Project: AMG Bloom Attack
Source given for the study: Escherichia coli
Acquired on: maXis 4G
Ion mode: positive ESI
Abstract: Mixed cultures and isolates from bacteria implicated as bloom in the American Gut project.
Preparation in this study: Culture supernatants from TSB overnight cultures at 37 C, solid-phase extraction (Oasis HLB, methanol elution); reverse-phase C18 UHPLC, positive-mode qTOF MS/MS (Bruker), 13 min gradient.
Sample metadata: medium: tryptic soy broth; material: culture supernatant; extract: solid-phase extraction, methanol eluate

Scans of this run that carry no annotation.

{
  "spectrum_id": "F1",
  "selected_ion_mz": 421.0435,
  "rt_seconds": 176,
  "peaks": {"207.0149": 1000, "151.0510": 648, "215.0369": 565, "208.0123": 136, "179.0302": 113, "244.0308": 112, "116.0127": 83, "152.0565": 79, "190.9898": 79, "216.0345": 68, "86.0529": 64, "229.0474": 51, "240.0158": 47, "118.0076": 45, "245.9945": 44, "163.0064": 44, "272.9935": 44, "183.9874": 41, "135.0258": 40}
}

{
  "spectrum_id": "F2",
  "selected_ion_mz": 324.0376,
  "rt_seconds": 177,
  "peaks": {"324.0377": 1000, "179.0321": 389, "207.0148": 337, "151.0504": 174, "137.0062": 130, "150.0075": 87, "151.0123": 57, "121.0177": 49, "208.0160": 46, "177.9889": 40, "138.0104": 38, "180.0364": 34, "181.0478": 22, "123.0340": 20, "164.0166": 18, "167.0380": 18, "194.0373": 16}
}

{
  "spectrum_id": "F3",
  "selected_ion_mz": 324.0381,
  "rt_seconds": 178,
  "peaks": {"324.0383": 1000, "207.0148": 339, "179.0327": 317, "151.0508": 158, "137.0043": 84, "150.0065": 45, "177.9883": 41, "208.0146": 38, "180.0347": 37, "151.0137": 37, "121.0170": 25, "123.0330": 22, "167.0391": 21, "152.0543": 20, "181.0464": 17, "138.0130": 17, "152.0211": 14}
}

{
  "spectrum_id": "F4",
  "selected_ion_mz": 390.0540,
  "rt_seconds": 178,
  "peaks": {"188.0542": 1000, "277.0220": 957, "390.0536": 690, "132.0176": 495, "273.0286": 385, "120.0228": 190, "245.0488": 171, "278.0248": 94, "189.0557": 93, "231.0438": 79, "86.0539": 74, "130.0007": 70, "274.0330": 66, "105.0178": 66, "144.0106": 63, "121.0265": 58, "291.0301": 54, "246.0529": 43, "131.0100": 42, "117.0120": 40}
}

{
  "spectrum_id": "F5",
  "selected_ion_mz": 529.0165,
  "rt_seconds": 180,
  "peaks": {"254.9919": 1000, "227.0106": 707, "282.9739": 565, "130.0030": 334, "229.0468": 258, "255.9951": 151, "379.9802": 137, "228.0132": 109, "283.9775": 85}
}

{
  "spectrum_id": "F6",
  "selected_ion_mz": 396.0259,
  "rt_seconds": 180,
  "peaks": {"223.0384": 1000, "212.0176": 932, "229.0469": 902, "279.0031": 625, "194.0253": 464, "353.0305": 437, "154.0508": 285, "185.0193": 280, "350.0386": 201, "396.0264": 195, "194.9985": 190, "325.0511": 182, "269.0174": 168, "126.0295": 153, "86.0543": 151, "354.0324": 126, "154.0110": 121, "183.0074": 118, "224.0429": 111, "222.9804": 103, "251.0203": 101, "213.0191": 98, "183.0625": 93, "137.9892": 89, "280.0540": 88, "130.0014": 85, "280.0067": 85, "140.0039": 81, "326.0479": 79, "144.0124": 73, "195.0567": 73, "84.0413": 64, "116.0154": 62, "170.0142": 51, "167.0006": 48, "136.0082": 45}
}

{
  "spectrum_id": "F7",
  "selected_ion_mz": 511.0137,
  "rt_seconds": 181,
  "peaks": {"254.9923": 1000, "282.9745": 463, "227.0103": 418, "130.0029": 233, "229.0466": 197, "255.9957": 190, "379.9806": 89, "283.9776": 80, "228.0135": 65, "244.9994": 46}
}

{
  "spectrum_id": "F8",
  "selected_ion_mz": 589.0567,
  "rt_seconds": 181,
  "peaks": {"326.0533": 1000, "236.0280": 353, "229.0465": 343, "264.0099": 310, "150.9788": 300, "183.9882": 287, "219.0094": 234, "162.9725": 177, "327.0551": 156, "151.9617": 100, "237.0157": 85, "346.9753": 74, "244.9971": 64, "132.9755": 59, "86.0549": 52, "133.9586": 45}
}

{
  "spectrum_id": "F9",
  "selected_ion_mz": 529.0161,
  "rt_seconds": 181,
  "peaks": {"254.9924": 1000, "227.0106": 639, "229.0464": 550, "282.9746": 531, "130.0025": 298, "228.0123": 176, "379.9803": 113, "283.9774": 107, "230.0509": 98, "255.9926": 96, "267.0104": 55, "131.0039": 43}
}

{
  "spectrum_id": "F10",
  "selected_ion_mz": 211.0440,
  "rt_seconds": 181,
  "peaks": {"211.0441": 1000, "86.0543": 132, "98.0129": 104, "153.9987": 53, "155.0791": 40, "114.0340": 37, "183.0632": 35, "123.0306": 29, "165.0582": 24, "138.0651": 22, "98.0497": 20, "118.0004": 17, "133.0378": 16, "193.0470": 16, "195.0199": 16, "184.0644": 15, "185.0227": 15, "87.0597": 14, "188.9522": 14, "192.0662": 12}
}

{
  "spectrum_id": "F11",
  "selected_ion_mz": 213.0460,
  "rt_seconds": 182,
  "peaks": {"213.0455": 1000, "139.0670": 28, "170.1086": 26, "86.0543": 25, "119.0259": 23, "121.0157": 18, "98.0084": 18, "112.9784": 18, "87.0576": 16, "140.0810": 14, "149.0304": 14, "154.0030": 14, "137.9880": 14, "140.0670": 14, "157.9518": 14, "126.0171": 13, "195.0480": 13, "189.9729": 12, "211.0430": 11, "147.0195": 10}
}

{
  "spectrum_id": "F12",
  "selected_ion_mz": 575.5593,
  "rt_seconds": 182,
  "peaks": {"344.0189": 1000, "217.0300": 515, "197.0723": 486, "225.0542": 431, "226.9944": 346, "199.0153": 306, "245.0097": 306, "98.0487": 303, "120.0233": 294, "342.0211": 292, "86.0550": 270, "345.0225": 247, "455.0506": 225, "229.0110": 199, "116.0148": 173, "229.0457": 152, "233.0174": 148, "343.0280": 142, "456.0515": 119, "215.0399": 114, "326.0202": 111, "154.0142": 109, "195.0191": 109, "84.0047": 104, "167.0360": 95, "427.0737": 90, "98.0130": 89, "234.0212": 89, "101.0235": 86, "205.0329": 84, "181.0119": 81, "340.0466": 79, "183.0282": 77, "555.0665": 74, "472.0719": 74, "169.0895": 73}
}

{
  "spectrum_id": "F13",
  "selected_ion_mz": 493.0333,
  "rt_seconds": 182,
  "peaks": {"194.0257": 1000, "279.0023": 521, "223.0388": 477, "376.0101": 227, "348.0284": 155, "493.0320": 143, "269.0221": 98, "195.0291": 96, "447.0475": 83, "280.0055": 83, "251.0214": 72, "215.0376": 60, "224.0413": 58, "124.0171": 55, "154.0494": 53, "349.0307": 45, "137.9890": 42}
}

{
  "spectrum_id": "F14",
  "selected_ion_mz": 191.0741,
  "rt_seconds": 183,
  "peaks": {"115.0563": 1000, "117.0333": 322, "116.0621": 213, "97.0553": 91, "188.9521": 88, "77.0216": 77, "155.9746": 63, "87.0298": 54, "165.0332": 48, "101.0473": 41, "173.0733": 41}
}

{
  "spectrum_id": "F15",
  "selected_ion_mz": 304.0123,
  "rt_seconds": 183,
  "peaks": {"229.9736": 1000, "286.0100": 475, "304.0123": 341, "188.0546": 308, "234.0391": 226, "170.9873": 203, "230.9756": 142, "130.0054": 94, "156.0082": 76, "287.0094": 75, "183.9878": 68, "158.0231": 64, "276.0343": 62, "258.0280": 58, "192.0091": 54, "105.0186": 51, "143.0184": 49, "132.0174": 49, "119.0157": 48, "188.9870": 45, "186.0022": 44, "230.0466": 44}
}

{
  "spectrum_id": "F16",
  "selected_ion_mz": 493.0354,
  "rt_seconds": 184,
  "peaks": {"194.0262": 1000, "279.0028": 590, "223.0396": 482, "376.0109": 202, "348.0268": 161, "493.0329": 149, "447.0513": 132, "269.0238": 112, "195.0300": 106, "251.0220": 75, "215.0372": 70, "124.0158": 60, "280.0043": 58, "377.0169": 57, "224.0433": 48, "154.0504": 48, "152.0000": 45, "137.9888": 44, "349.0354": 42, "116.0140": 42}
}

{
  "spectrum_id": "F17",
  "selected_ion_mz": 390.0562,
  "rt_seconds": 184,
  "peaks": {"277.0246": 1000, "188.0548": 985, "390.0559": 663, "132.0177": 455, "273.0314": 384, "245.0481": 224, "120.0232": 206, "278.0278": 139, "189.0589": 124, "130.0039": 95, "231.0404": 91, "86.0550": 68, "274.0342": 53, "105.0192": 53, "159.0298": 49}
}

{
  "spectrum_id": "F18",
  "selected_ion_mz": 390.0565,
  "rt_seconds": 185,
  "peaks": {"188.0551": 1000, "277.0250": 978, "390.0572": 655, "132.0178": 378, "273.0317": 377, "245.0507": 267, "120.0231": 169, "189.0561": 124, "278.0241": 95, "231.0423": 87, "130.0044": 62, "86.0549": 60, "105.0202": 55, "131.0132": 48, "91.0096": 44, "117.0029": 41}
}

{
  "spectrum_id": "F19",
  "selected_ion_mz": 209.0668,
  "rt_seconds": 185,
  "peaks": {"209.0647": 1000, "115.0556": 566, "153.0299": 468, "191.0603": 295, "86.0552": 275, "191.0811": 224, "154.0072": 193, "135.0295": 170, "183.0640": 167, "155.0846": 142, "123.0274": 113, "138.0628": 105, "122.0244": 102, "173.0805": 99, "165.9962": 96, "114.0408": 85, "152.9849": 85, "192.0679": 82, "162.0541": 79, "84.9150": 74, "97.0163": 74, "112.9782": 74, "129.0391": 74, "146.9927": 74, "155.1684": 71, "146.9670": 65, "190.9633": 65, "98.0148": 62, "138.9276": 62, "190.0260": 62, "166.0460": 59, "170.9181": 59, "179.0706": 59, "203.9843": 57, "166.9716": 51, "173.0423": 42}
}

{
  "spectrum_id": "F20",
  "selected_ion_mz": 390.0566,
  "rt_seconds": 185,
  "peaks": {"277.0260": 1000, "188.0545": 747, "390.0577": 478, "132.0193": 416, "273.0302": 396, "120.0235": 207, "278.0251": 154, "245.0493": 125, "114.9980": 84, "159.0278": 83, "156.0092": 76, "189.0508": 76, "130.0037": 75, "117.0041": 73, "271.9626": 70, "86.0572": 69, "231.0410": 67, "246.0518": 58, "274.0381": 56, "217.0642": 55, "105.0173": 54, "136.0051": 50, "146.0201": 50, "187.9821": 48, "231.0161": 47, "131.0063": 45, "144.0132": 45, "204.9952": 44, "255.0318": 44}
}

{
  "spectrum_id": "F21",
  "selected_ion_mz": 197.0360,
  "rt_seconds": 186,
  "peaks": {"197.0359": 1000, "154.0034": 184, "169.0522": 132, "141.0714": 127, "98.0113": 122, "100.0235": 56, "150.0219": 56, "124.0509": 42, "168.0047": 31, "180.0181": 29, "121.0180": 27, "99.0200": 25, "154.0461": 25, "111.0007": 24, "109.0203": 22, "127.0282": 22, "170.0602": 22, "119.9902": 21}
}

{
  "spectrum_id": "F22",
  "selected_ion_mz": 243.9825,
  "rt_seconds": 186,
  "peaks": {"216.0012": 1000, "170.0155": 736, "197.9994": 488, "120.0244": 336, "216.9966": 264, "153.9991": 260, "168.0016": 215, "130.9850": 206, "169.0091": 164, "152.9978": 158, "103.0060": 133, "179.9935": 133, "217.9882": 115, "105.0197": 112, "199.0034": 112, "198.0306": 97, "86.0562": 91, "144.0168": 91, "171.0174": 91, "166.0004": 88, "198.0473": 88, "217.0304": 88, "104.0061": 82, "79.0152": 76, "154.9960": 70, "157.9397": 70, "197.0293": 70, "201.0105": 70, "214.0418": 67, "85.0238": 55, "106.9959": 55, "131.9823": 52, "232.9724": 52, "170.0679": 48}
}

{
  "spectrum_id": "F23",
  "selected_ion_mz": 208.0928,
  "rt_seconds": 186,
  "peaks": {"115.0579": 1000, "182.0360": 602, "164.0380": 360, "80.0091": 276, "84.9205": 213, "183.0141": 189, "191.0625": 157, "107.9891": 154, "190.0313": 136, "151.0558": 133, "122.0015": 119, "136.0511": 108, "121.0185": 101, "86.0531": 94, "140.0204": 94, "91.0100": 91, "109.0505": 87, "133.9891": 87, "155.0121": 87, "183.0643": 87, "192.2380": 87, "116.0634": 80, "125.0315": 80, "182.9212": 77, "131.0114": 73, "133.0201": 73, "165.0102": 73, "146.0321": 70, "151.9950": 70, "110.9978": 63, "153.0245": 59, "95.9968": 49, "152.0152": 45}
}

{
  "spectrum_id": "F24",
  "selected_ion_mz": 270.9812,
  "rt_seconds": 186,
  "peaks": {"270.9814": 1000, "114.9995": 155, "141.9998": 142, "224.9987": 123, "130.0038": 117, "144.0108": 70, "179.9951": 68, "168.9961": 66, "252.9843": 58, "158.0088": 51, "197.0146": 49, "180.9990": 48, "181.9759": 48, "244.9897": 47, "157.9854": 45, "117.0066": 45, "206.9930": 42, "143.0069": 37, "160.0045": 35, "166.9965": 33, "170.0130": 32, "84.0039": 32, "253.9857": 31, "132.0200": 27, "167.9971": 26, "181.9968": 25, "225.9775": 23, "239.9743": 21, "153.9804": 20, "196.0090": 20, "115.9996": 17, "242.9971": 17, "139.9676": 16, "140.9933": 16, "145.0141": 14, "182.9827": 14}
}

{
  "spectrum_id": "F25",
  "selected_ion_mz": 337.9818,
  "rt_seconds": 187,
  "peaks": {"319.9787": 1000, "273.9952": 821, "116.0164": 375, "326.9965": 345, "320.9799": 294, "213.9641": 270, "231.9636": 192, "337.9864": 190, "207.0175": 185, "179.0336": 155, "274.9946": 147, "130.0035": 143, "291.9966": 131, "295.0023": 125, "118.0204": 123, "120.0236": 123, "193.0422": 119, "304.9589": 119, "103.0049": 115, "123.9837": 115, "197.0365": 115, "131.0000": 107, "268.0093": 107, "336.0248": 99, "203.9992": 95, "136.0114": 93, "119.0182": 91, "212.0225": 87, "308.9890": 87, "180.0168": 85, "199.9875": 85, "173.9868": 79, "87.0611": 77, "144.0101": 77, "135.0524": 75, "250.9858": 75}
}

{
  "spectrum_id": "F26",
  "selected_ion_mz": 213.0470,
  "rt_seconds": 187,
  "peaks": {"213.0471": 1000, "211.0414": 32, "98.0097": 16, "86.0559": 14, "195.0117": 13, "183.0568": 13, "184.9897": 12, "184.0634": 12, "128.9916": 10, "186.0447": 10, "96.0349": 10, "87.0616": 9, "110.0431": 9, "152.9979": 8, "124.9789": 8, "187.0299": 8, "114.0390": 7, "139.0678": 7, "143.9315": 7, "144.9745": 7, "86.0182": 6, "116.0441": 6, "166.0311": 6, "200.9632": 6}
}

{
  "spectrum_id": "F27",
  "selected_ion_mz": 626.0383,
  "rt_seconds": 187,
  "peaks": {"273.0070": 1000, "326.0555": 723, "177.9777": 624, "397.9966": 619, "211.0452": 576, "205.9598": 574, "300.9897": 481, "183.0638": 396, "274.0097": 174, "511.0296": 162, "159.9757": 150, "327.0579": 148, "399.0002": 143, "187.9571": 138, "116.0155": 127, "229.0474": 89, "301.9913": 80, "178.9807": 64, "212.0483": 62, "512.0311": 52, "483.0474": 46, "206.9617": 45, "184.0660": 44}
}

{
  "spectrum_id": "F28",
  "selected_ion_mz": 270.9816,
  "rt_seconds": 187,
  "peaks": {"270.9812": 1000, "141.9991": 261, "114.9962": 135, "252.9830": 114, "130.0024": 113, "224.9981": 110, "143.0032": 86, "253.9850": 78, "197.0160": 65, "157.9856": 56, "206.9960": 53, "183.0051": 48, "153.9906": 44, "170.0173": 40, "226.0054": 37, "144.0115": 36, "177.9782": 36, "154.9996": 34, "195.9839": 34, "127.9918": 32, "179.9984": 31, "244.9793": 30, "232.9959": 29, "231.9938": 28, "235.9639": 26, "148.9888": 26, "130.9847": 25, "168.9957": 25, "224.0155": 25, "171.0093": 24, "181.9921": 24, "207.9802": 24, "168.0055": 23, "155.0450": 23, "118.0084": 22, "179.0724": 22}
}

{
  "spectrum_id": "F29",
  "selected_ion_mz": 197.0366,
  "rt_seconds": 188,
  "peaks": {"197.0355": 1000, "169.0546": 164, "154.0014": 60, "124.0510": 55, "152.0346": 48, "98.0120": 42, "99.0183": 37, "86.0566": 31, "141.0731": 26, "170.0505": 22, "125.9804": 22, "180.0090": 21, "99.0449": 19, "125.0148": 18, "153.0392": 18, "160.0499": 17, "82.0349": 16, "155.0612": 12, "100.0249": 11}
}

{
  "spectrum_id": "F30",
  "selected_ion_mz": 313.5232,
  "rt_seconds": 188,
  "peaks": {"273.0078": 1000, "177.9777": 818, "116.0155": 787, "300.9899": 620, "205.9602": 566, "86.0550": 197, "159.9764": 174, "274.0113": 158, "187.9564": 116, "301.9913": 107, "183.0633": 84, "178.9802": 82, "206.9623": 49, "117.0192": 46, "131.9940": 44, "230.9779": 40}
}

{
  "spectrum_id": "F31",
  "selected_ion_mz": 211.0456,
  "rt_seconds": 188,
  "peaks": {"211.0449": 1000, "86.0540": 148, "153.9986": 76, "138.0597": 72, "164.0680": 48, "98.0133": 46, "183.0675": 38, "194.0279": 34, "192.0426": 26, "155.0823": 23, "183.9737": 22, "114.0383": 21, "152.0659": 21, "165.0285": 20, "120.0253": 18, "185.0752": 18, "95.0409": 18, "139.0680": 16, "139.9973": 16, "182.0321": 16, "136.0410": 16, "164.0304": 15, "200.9759": 15, "81.0352": 15, "114.0031": 15, "125.0118": 14, "149.0623": 14, "97.0244": 13, "208.0341": 13, "170.9599": 11, "80.0090": 11, "133.0387": 11, "127.0253": 10, "94.0198": 8}
}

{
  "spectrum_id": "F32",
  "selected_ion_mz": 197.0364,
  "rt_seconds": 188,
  "peaks": {"197.0366": 1000, "154.0017": 129, "98.0138": 127, "169.0564": 124, "124.0561": 57, "155.0079": 51, "138.0287": 32, "141.0702": 30, "127.0248": 23, "175.9279": 21, "140.0250": 20, "170.0577": 20, "170.0193": 18, "142.0724": 17, "85.0270": 16, "83.0466": 15, "143.9794": 15, "123.0155": 14, "143.9654": 13, "152.9927": 13}
}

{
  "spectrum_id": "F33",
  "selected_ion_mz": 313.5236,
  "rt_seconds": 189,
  "peaks": {"273.0073": 1000, "177.9783": 955, "116.0159": 801, "300.9896": 570, "205.9603": 531, "86.0549": 160, "159.9760": 133, "274.0108": 132, "301.9919": 95, "178.9805": 93, "187.9578": 88, "183.0628": 69, "204.9752": 64, "131.9929": 53, "117.0176": 51, "206.9610": 47, "186.0123": 47}
}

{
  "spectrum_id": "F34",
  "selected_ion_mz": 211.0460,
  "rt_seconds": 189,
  "peaks": {"211.0465": 1000, "86.0554": 135, "183.0632": 86, "153.9998": 70, "98.0131": 61, "138.0648": 38, "192.0480": 38, "155.0827": 28, "195.0479": 27, "114.0463": 22, "154.9961": 17, "193.0496": 15, "91.0110": 14, "115.0469": 12, "118.0209": 12, "125.9941": 12, "185.0831": 11, "88.9101": 10, "177.0443": 10, "96.0336": 10, "114.9510": 10, "120.0244": 10, "156.0896": 10, "182.0354": 10, "99.0145": 9, "166.0369": 9, "184.0584": 9, "206.9940": 9, "113.0161": 9, "139.0703": 9, "183.9874": 8, "135.0405": 7}
}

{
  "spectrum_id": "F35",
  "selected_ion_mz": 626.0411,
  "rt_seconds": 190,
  "peaks": {"326.0566": 1000, "273.0085": 892, "397.9987": 830, "211.0464": 744, "300.9905": 620, "177.9782": 459, "183.0642": 390, "205.9608": 378, "511.0305": 210, "399.0007": 198, "327.0601": 180, "116.0159": 174, "274.0103": 138, "301.9925": 122, "159.9757": 122, "187.9585": 109, "229.0484": 103, "212.0476": 72, "512.0327": 68, "483.0500": 58, "184.0663": 49, "206.9634": 47}
}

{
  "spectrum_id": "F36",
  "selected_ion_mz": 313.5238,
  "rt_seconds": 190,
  "peaks": {"273.0070": 1000, "116.0160": 903, "177.9788": 755, "205.9598": 584, "300.9893": 554, "159.9767": 182, "86.0564": 178, "183.0642": 135, "301.9949": 120, "187.9571": 99, "274.0071": 98, "117.0183": 93, "206.9617": 62, "186.0135": 60, "178.9812": 57, "131.9941": 51, "198.0546": 49, "132.9754": 45}
}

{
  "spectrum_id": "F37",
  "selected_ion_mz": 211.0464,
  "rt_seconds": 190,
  "peaks": {"211.0460": 1000, "183.0602": 86, "138.0651": 77, "98.0134": 68, "155.0831": 56, "86.0568": 52, "154.0051": 44, "114.0355": 43, "195.0003": 23, "110.0050": 22, "171.0304": 20, "125.0373": 19, "182.0122": 18, "109.0506": 18, "185.0792": 18, "164.0372": 17, "169.0093": 14, "127.0257": 13, "87.0498": 13, "129.9749": 13, "184.0470": 13, "120.0190": 12, "182.9973": 12, "184.0714": 12, "165.9835": 12, "192.9807": 11, "193.0280": 11, "133.0415": 10, "153.1441": 9, "135.0547": 9, "201.9634": 8, "206.9937": 8}
}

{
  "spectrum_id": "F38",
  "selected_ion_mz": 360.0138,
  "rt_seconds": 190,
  "peaks": {"360.0141": 1000, "300.0197": 717, "270.0251": 650, "282.0182": 363, "156.0070": 324, "168.0022": 290, "155.0007": 252, "314.0294": 239, "258.0283": 228, "102.9905": 191, "166.9957": 177, "182.0103": 174, "358.0824": 170, "342.0121": 154, "213.9865": 153, "296.0280": 152, "324.0116": 148, "170.0160": 128, "254.0375": 124, "194.0069": 105, "271.0257": 99, "301.0218": 93, "169.0083": 91, "184.9980": 82, "224.0400": 82, "226.0536": 72, "197.9991": 68, "129.0078": 67, "298.0057": 67, "141.0048": 62, "283.0172": 60, "259.0323": 57, "181.0056": 54, "195.9848": 51, "157.0156": 51, "358.0080": 51}
}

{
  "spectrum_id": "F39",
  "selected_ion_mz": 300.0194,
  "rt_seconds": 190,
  "peaks": {"300.0230": 1000, "107.9942": 330, "273.0093": 235, "183.9931": 230, "156.0099": 223, "184.9944": 191, "245.0159": 183, "254.0374": 178, "251.0220": 149, "157.0090": 144, "141.0065": 127, "297.9783": 127, "253.0216": 110, "128.0043": 108, "177.9807": 100, "278.9908": 95, "166.9954": 90, "187.0074": 90, "129.0113": 86, "209.0640": 86, "117.0161": 81, "116.0070": 78, "130.0051": 78, "146.9932": 78, "236.0122": 78, "116.9962": 76, "142.0004": 76, "197.0069": 76, "266.9865": 76, "147.0242": 73, "116.0208": 71, "130.9866": 71, "135.0536": 71, "159.0109": 68, "254.0002": 68, "245.9479": 66}
}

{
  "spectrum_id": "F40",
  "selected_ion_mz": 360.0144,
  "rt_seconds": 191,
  "peaks": {"360.0144": 1000, "300.0209": 768, "270.0243": 659, "102.9909": 370, "282.0180": 339, "358.0814": 281, "168.0028": 234, "258.0309": 209, "156.0075": 209, "314.0295": 172, "342.0090": 161, "296.0229": 156, "324.0123": 136, "184.9967": 121, "301.0230": 111, "202.0285": 106, "170.0175": 99, "182.0132": 86, "312.0140": 82, "271.0284": 81, "194.0071": 78, "166.9958": 72, "155.0030": 71, "213.9876": 69, "254.0396": 67, "198.0045": 58, "84.9875": 56, "153.9933": 49, "141.0052": 48, "179.9947": 48, "230.0109": 47, "358.0168": 47, "182.9811": 45, "288.0390": 45, "283.0144": 44, "343.0173": 41}
}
